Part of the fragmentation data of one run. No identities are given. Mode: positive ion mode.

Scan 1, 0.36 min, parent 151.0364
abundant [over 30%]: 76.0764	128.0194. less abundant [5 to 30%]: 82.0145	86.9933	100.0249	105.0038	110.0087	118.0353	146.0300. low abundance [up to 5%]: 98.9759	119.0181.

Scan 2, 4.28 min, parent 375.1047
abundant [over 30%]: 133.0321	243.0801	375.1048. less abundant [5 to 30%]: 87.0270	149.0713. low abundance [up to 5%]: 75.0270	85.0291	105.0010	105.0374	111.0562	116.0714	195.0761	197.0751	225.0694	281.0952	357.0930.

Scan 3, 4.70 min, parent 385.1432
abundant [over 30%]: 180.1021	303.1705. less abundant [5 to 30%]: 124.0760.

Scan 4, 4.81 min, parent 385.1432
abundant [over 30%]: 180.1022. less abundant [5 to 30%]: 124.0761	303.1707.

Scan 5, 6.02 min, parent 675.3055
abundant [over 30%]: 180.1021	383.1275. less abundant [5 to 30%]: 345.1821	470.2659. low abundance [up to 5%]: 122.0610	126.0919	179.0956	204.0333	303.1698	305.1864.

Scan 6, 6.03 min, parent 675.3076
abundant [over 30%]: 180.1021	383.1276. less abundant [5 to 30%]: 470.2661. low abundance [up to 5%]: 122.0606	179.0943	204.0309	303.1707	305.1856	345.1807.

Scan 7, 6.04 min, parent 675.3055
abundant [over 30%]: 180.1021	383.1277. less abundant [5 to 30%]: 470.2660. low abundance [up to 5%]: 122.0603	166.0859	179.0952	305.1865	345.1808.

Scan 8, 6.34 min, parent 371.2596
abundant [over 30%]: 211.1487	353.2476	371.2555. less abundant [5 to 30%]: 95.0863	107.0864	133.1020	145.1019	147.1173	157.1021	159.1175	197.1328	209.1332	252.1874	253.1582	270.1996	311.2010	317.2271	335.2378.

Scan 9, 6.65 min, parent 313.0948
abundant [over 30%]: 313.0953. less abundant [5 to 30%]: 84.9603	105.0698	192.9104	220.9054	238.9160	248.9005	249.1643	264.0061	266.9121	267.1747	267.2127.

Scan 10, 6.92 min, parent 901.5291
abundant [over 30%]: 429.2323	447.2421	465.2527	855.5290. less abundant [5 to 30%]: 411.2214	511.2560	873.5341. low abundance [up to 5%]: 159.1773	191.0129	387.2229	393.2107	483.2626	488.2676	738.7467.

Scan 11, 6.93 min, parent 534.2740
abundant [over 30%]: 362.2329	429.2314	447.2421	465.2530. less abundant [5 to 30%]: 344.2224	411.2206	483.2638	493.2498	511.2584. low abundance [up to 5%]: 326.2118	393.2104	488.2685.

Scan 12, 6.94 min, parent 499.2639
abundant [over 30%]: 90.9773	431.2771	453.2593. low abundance [up to 5%]: 435.2479.

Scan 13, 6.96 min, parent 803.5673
abundant [over 30%]: 341.2479. less abundant [5 to 30%]: 159.1171	213.1279	213.1638	281.2257	323.2379	355.2631	359.2582	373.2744. low abundance [up to 5%]: 147.1171	161.1328	171.1172	173.1332	185.1329	199.1482	231.1391	279.2111	305.2270.

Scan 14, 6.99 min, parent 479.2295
abundant [over 30%]: 397.2060	415.2159	433.2267	451.2374	479.2321. less abundant [5 to 30%]: 149.0965	270.1906	379.1939	461.3379	469.2490.

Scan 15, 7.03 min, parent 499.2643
abundant [over 30%]: 453.2591. less abundant [5 to 30%]: 90.9773	431.2773.

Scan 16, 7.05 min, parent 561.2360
abundant [over 30%]: 515.2297. less abundant [5 to 30%]: 431.2785	469.2235	487.2344. low abundance [up to 5%]: 84.0547	90.9774	123.9914	270.7442	533.2386.

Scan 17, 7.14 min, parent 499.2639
abundant [over 30%]: 431.2773	453.2591. less abundant [5 to 30%]: 90.9773. low abundance [up to 5%]: 417.2379	435.2473	499.2646.

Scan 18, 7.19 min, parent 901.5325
abundant [over 30%]: 447.2429	465.2531	855.5303. less abundant [5 to 30%]: 411.2216	429.2320	483.2654	493.2462	511.2567. low abundance [up to 5%]: 142.1461	313.8961	470.2620	488.2714	578.5586.

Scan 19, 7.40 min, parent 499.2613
abundant [over 30%]: 453.2590. less abundant [5 to 30%]: 90.9772	226.9515	431.2760. low abundance [up to 5%]: 158.9642	356.2660.

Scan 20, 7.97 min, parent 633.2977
abundant [over 30%]: 347.1284	349.1440	508.2123	633.2961. less abundant [5 to 30%]: 214.8096	224.0600	240.0557	254.0703	329.1168	331.1320	347.0865	359.1281	365.1396	367.1557	385.1420	454.2014	510.2287. low abundance [up to 5%]: 361.1461.

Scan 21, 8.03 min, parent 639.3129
abundant [over 30%]: 212.0661	224.0660	335.1345	337.1500	347.1348	639.3144. less abundant [5 to 30%]: 211.0583	313.1524	315.1674	349.1494	619.3037. low abundance [up to 5%]: 210.0501	223.9240	337.1122	435.2467	514.2315.

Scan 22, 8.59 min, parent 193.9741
abundant [over 30%]: 130.0172	135.0444. less abundant [5 to 30%]: 107.0502	111.9688	148.0274	151.9752	152.9470	153.0412	170.9584	170.9728.

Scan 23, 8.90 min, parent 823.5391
abundant [over 30%]: 413.2370	431.2483	449.2580	823.5405. less abundant [5 to 30%]: 395.2269	467.2687. low abundance [up to 5%]: 472.2770.

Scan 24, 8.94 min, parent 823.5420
abundant [over 30%]: 413.2362	431.2480	449.2579	823.5395. less abundant [5 to 30%]: 395.2258	467.2683. low abundance [up to 5%]: 472.2726	497.8854	602.0929	627.3973	642.6367.

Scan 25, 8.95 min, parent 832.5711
abundant [over 30%]: 299.2582	440.2775. less abundant [5 to 30%]: 268.2629	379.2237	422.2673. low abundance [up to 5%]: 95.0860	155.0108	216.0636	438.2673	439.2708.

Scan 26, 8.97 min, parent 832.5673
abundant [over 30%]: 299.2583	440.2776. less abundant [5 to 30%]: 155.0114	268.2646	379.2257	422.2673. low abundance [up to 5%]: 95.0869	109.1021	198.0536.

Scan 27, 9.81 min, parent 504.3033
abundant [over 30%]: 461.2643. less abundant [5 to 30%]: 120.9664	195.0032	341.3053	443.2538	486.3670. low abundance [up to 5%]: 109.1019	145.9977	164.0086	176.9924	323.2559	381.2977.

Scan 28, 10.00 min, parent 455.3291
abundant [over 30%]: 455.3236. less abundant [5 to 30%]: 115.0371. low abundance [up to 5%]: 81.0705	95.0860	109.1018	121.1016	121.9483	130.0204	133.1014	135.1168	219.7924	261.2812	277.9771	294.1639	363.2880	366.7139.

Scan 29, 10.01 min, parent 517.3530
abundant [over 30%]: 517.3497. less abundant [5 to 30%]: 337.2715	499.3396. low abundance [up to 5%]: 176.9926	195.0027	203.0683	219.0639	251.0298	321.2762	424.2929	425.2440	425.3029	469.3270	471.2499	502.3243.

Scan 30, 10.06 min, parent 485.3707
abundant [over 30%]: 187.0368	321.2766	485.3701. low abundance [up to 5%]: 313.2739.

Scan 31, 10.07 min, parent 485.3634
abundant [over 30%]: 187.0368	321.2766	485.3629.

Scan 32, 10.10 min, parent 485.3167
abundant [over 30%]: 187.0368	321.2767	485.3170.

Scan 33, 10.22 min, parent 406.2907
abundant [over 30%]: 346.2719	406.2900. less abundant [5 to 30%]: 151.0748	152.0783	264.2679	360.3238. low abundance [up to 5%]: 77.8818	95.0857	192.1100	198.8263	297.2789	328.0176	329.0158.

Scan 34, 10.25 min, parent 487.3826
abundant [over 30%]: 487.3768. less abundant [5 to 30%]: 321.2770	469.3681. low abundance [up to 5%]: 189.0520	410.2813.

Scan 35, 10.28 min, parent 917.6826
abundant [over 30%]: 470.3369	917.6840. less abundant [5 to 30%]: 321.2771. low abundance [up to 5%]: 91.9195	233.1610	387.3656	469.3313	725.7018	792.3259	897.7249.

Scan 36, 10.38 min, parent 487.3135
abundant [over 30%]: 469.3665	487.3201. less abundant [5 to 30%]: 197.0808. low abundance [up to 5%]: 79.0548	80.9404	93.0701	95.0862	96.0452	101.9965	107.0860	109.1019	159.1172	205.0465	237.1122	267.1438	344.8396	351.2179	371.3485.

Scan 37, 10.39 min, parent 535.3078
abundant [over 30%]: 176.9925	195.0031	341.3049. less abundant [5 to 30%]: 81.0708	85.1021	95.0865	269.0406	443.2545	461.2626	517.2896. low abundance [up to 5%]: 83.0865	97.1021	109.1015	181.0861	265.2720	505.5553.

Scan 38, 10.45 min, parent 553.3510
abundant [over 30%]: 485.3606. less abundant [5 to 30%]: 349.2118.

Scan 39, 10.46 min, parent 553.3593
abundant [over 30%]: 485.3604. less abundant [5 to 30%]: 349.2116.

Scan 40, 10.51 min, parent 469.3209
abundant [over 30%]: 469.3197. less abundant [5 to 30%]: 187.0364	425.3395	443.3503	451.3173. low abundance [up to 5%]: 90.9770	128.9541	149.0677	187.0768	188.0717	201.1663	236.0700	305.3038	390.1651	413.4993	428.3239	454.3330.

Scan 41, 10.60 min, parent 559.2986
abundant [over 30%]: 491.3112. less abundant [5 to 30%]: 341.2426	513.2936. low abundance [up to 5%]: 81.0706.

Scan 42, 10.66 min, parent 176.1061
abundant [over 30%]: 134.0716	135.0793	176.1060. less abundant [5 to 30%]: 82.0532	94.0532. low abundance [up to 5%]: 93.0453	95.0609	108.0687	109.0401	136.0746	153.0898.

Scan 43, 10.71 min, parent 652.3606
abundant [over 30%]: 115.0370. less abundant [5 to 30%]: 388.2655	652.3629. low abundance [up to 5%]: 95.0863	480.3129.

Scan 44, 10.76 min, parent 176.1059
abundant [over 30%]: 134.0715	135.0792	176.1059. less abundant [5 to 30%]: 82.0532	94.0531. low abundance [up to 5%]: 93.0453	95.0609	108.0686	109.0400	136.0744	153.0897.

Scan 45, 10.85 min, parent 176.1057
abundant [over 30%]: 134.0715	135.0792	176.1059. less abundant [5 to 30%]: 82.0532	94.0531. low abundance [up to 5%]: 93.0453	95.0609	108.0686	109.0400	153.0898.

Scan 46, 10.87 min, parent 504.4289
abundant [over 30%]: 428.3654. less abundant [5 to 30%]: 164.0833	165.0913	205.1228. low abundance [up to 5%]: 446.3756.

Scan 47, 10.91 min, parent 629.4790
abundant [over 30%]: 331.1030	629.4762. less abundant [5 to 30%]: 343.1032. low abundance [up to 5%]: 165.0907	195.0999	207.1369	209.1154	235.1315	249.1481	277.2160	279.1591	299.1416	313.0937	319.2260	333.2420	336.2282	350.2453	611.4633.

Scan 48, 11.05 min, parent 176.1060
abundant [over 30%]: 134.0714	135.0792	176.1058. less abundant [5 to 30%]: 82.0532	94.0531. low abundance [up to 5%]: 93.0453	95.0609	108.0686	109.0400	136.0744	153.0897.

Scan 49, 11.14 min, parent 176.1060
abundant [over 30%]: 134.0715	135.0793	176.1059. less abundant [5 to 30%]: 82.0532	94.0531	108.0687. low abundance [up to 5%]: 93.0453	95.0609	109.0401	153.0897.

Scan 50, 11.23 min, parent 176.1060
abundant [over 30%]: 134.0715	135.0792	176.1059. less abundant [5 to 30%]: 82.0532	94.0531. low abundance [up to 5%]: 93.0453	95.0609	108.0686	109.0400	153.0897.

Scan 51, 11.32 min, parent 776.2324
abundant [over 30%]: 91.0580	285.0100	299.0620	355.0702	359.0288. less abundant [5 to 30%]: 149.0449	167.0554	223.0638	225.0431	239.0956	268.9785	281.0518	283.0304	297.0818	371.1018	373.0791	429.0895	445.1216.

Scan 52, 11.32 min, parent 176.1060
abundant [over 30%]: 134.0715	135.0793	176.1059. less abundant [5 to 30%]: 82.0532	94.0531. low abundance [up to 5%]: 93.0453	95.0609	108.0686	109.0401	153.0897.

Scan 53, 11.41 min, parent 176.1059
abundant [over 30%]: 134.0715	135.0792	176.1058. less abundant [5 to 30%]: 82.0532	94.0531. low abundance [up to 5%]: 93.0453	95.0609	108.0686	109.0401	153.0897.

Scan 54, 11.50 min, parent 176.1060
abundant [over 30%]: 134.0715	135.0792	176.1058. less abundant [5 to 30%]: 82.0532	94.0531. low abundance [up to 5%]: 93.0453	95.0609	108.0686	109.0400	153.0897.

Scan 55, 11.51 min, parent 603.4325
abundant [over 30%]: 267.1334	324.2038	603.4337. less abundant [5 to 30%]: 77.9694	116.9926. low abundance [up to 5%]: 81.0706	103.9851	131.0084	145.0239	253.1172	299.0228.

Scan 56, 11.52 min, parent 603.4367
abundant [over 30%]: 267.1331	324.2040	603.4352. less abundant [5 to 30%]: 77.9696	116.9931. low abundance [up to 5%]: 81.0709	103.9855	131.0085	163.1477	174.0633	213.0862	253.1173	281.1512	324.2408	347.1199	525.9156	542.9009	585.5036.

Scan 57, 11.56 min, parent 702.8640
abundant [over 30%]: 90.9773	158.9643	226.9517. less abundant [5 to 30%]: 294.9381	362.9267. low abundance [up to 5%]: 430.9132.

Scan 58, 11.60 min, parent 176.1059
abundant [over 30%]: 134.0715	135.0792	176.1059. less abundant [5 to 30%]: 82.0532	94.0531. low abundance [up to 5%]: 93.0453	95.0609	108.0687	109.0401	153.0897.

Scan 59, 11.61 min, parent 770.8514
abundant [over 30%]: 90.9772	158.9642	226.9517. less abundant [5 to 30%]: 294.9397	362.9263	430.9143.

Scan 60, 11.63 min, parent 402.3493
abundant [over 30%]: 137.0600	177.0912	402.3493. less abundant [5 to 30%]: 136.0521	138.0678	150.0677	191.1067. low abundance [up to 5%]: 81.0705	83.0863	90.9774	97.1018	108.0573	121.0649	123.0445	149.0591	163.0755	192.1146.

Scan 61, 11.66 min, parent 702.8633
abundant [over 30%]: 90.9773	158.9643	226.9518. less abundant [5 to 30%]: 294.9398	362.9264	430.9133.

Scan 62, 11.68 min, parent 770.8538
abundant [over 30%]: 90.9773	158.9642	226.9516. less abundant [5 to 30%]: 294.9393	362.9267	430.9133.

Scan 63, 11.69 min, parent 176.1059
abundant [over 30%]: 134.0715	135.0793	176.1058. less abundant [5 to 30%]: 82.0532	94.0531. low abundance [up to 5%]: 93.0453	95.0609	108.0686	109.0401	153.0897.

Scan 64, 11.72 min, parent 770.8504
abundant [over 30%]: 90.9772	158.9642	226.9516. less abundant [5 to 30%]: 294.9385	362.9265	430.9132.

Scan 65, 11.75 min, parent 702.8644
abundant [over 30%]: 90.9772	158.9643	226.9517. less abundant [5 to 30%]: 294.9393	362.9265. low abundance [up to 5%]: 430.9131.

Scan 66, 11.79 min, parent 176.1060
abundant [over 30%]: 134.0715	135.0792	176.1058. less abundant [5 to 30%]: 82.0532	94.0531. low abundance [up to 5%]: 93.0453	95.0609	108.0686	109.0400	153.0897.

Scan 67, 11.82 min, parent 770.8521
abundant [over 30%]: 90.9773	158.9643	226.9517. less abundant [5 to 30%]: 362.9264	430.9149. low abundance [up to 5%]: 294.9402.

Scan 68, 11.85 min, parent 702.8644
abundant [over 30%]: 90.9773	158.9643	226.9517. less abundant [5 to 30%]: 294.9391	362.9268. low abundance [up to 5%]: 430.9137.

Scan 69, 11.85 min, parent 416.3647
abundant [over 30%]: 151.0755	191.1068	416.3651. less abundant [5 to 30%]: 150.0677	152.0835	164.0833. low abundance [up to 5%]: 122.0730	123.0807	177.0912	205.1226.

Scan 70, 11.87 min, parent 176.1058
abundant [over 30%]: 134.0714	135.0792	176.1057. less abundant [5 to 30%]: 82.0532	94.0531. low abundance [up to 5%]: 93.0452	95.0609	108.0686	109.0400	153.0897.

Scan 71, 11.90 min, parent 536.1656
abundant [over 30%]: 299.0619. less abundant [5 to 30%]: 91.0580	149.0450	167.0556	239.0951	281.0509	283.0306	344.9767	359.0286	415.0370. low abundance [up to 5%]: 221.0844	223.0638	225.0430	503.1077.

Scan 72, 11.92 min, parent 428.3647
abundant [over 30%]: 164.0834	165.0912	428.3650. less abundant [5 to 30%]: 136.0883	205.1226. low abundance [up to 5%]: 83.0860	109.1015	137.0966	166.0957	177.0904	245.1555	369.3469.

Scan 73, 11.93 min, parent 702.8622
abundant [over 30%]: 90.9773	158.9643	226.9517. less abundant [5 to 30%]: 294.9396	362.9265	430.9154.

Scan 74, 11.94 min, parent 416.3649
abundant [over 30%]: 151.0755	416.3652. less abundant [5 to 30%]: 150.0678	152.0835	164.0834	191.1068. low abundance [up to 5%]: 122.0731	177.0912.

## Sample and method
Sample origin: Mus musculus
Mass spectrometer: Q Exactive
Treatment: normal chow diet (control)
Method: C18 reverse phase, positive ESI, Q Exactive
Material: feces
Extract: methanol-water (4:1)
Health: healthy
Time: day 82
Data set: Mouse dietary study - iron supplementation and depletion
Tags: Dietary study, iron, metals
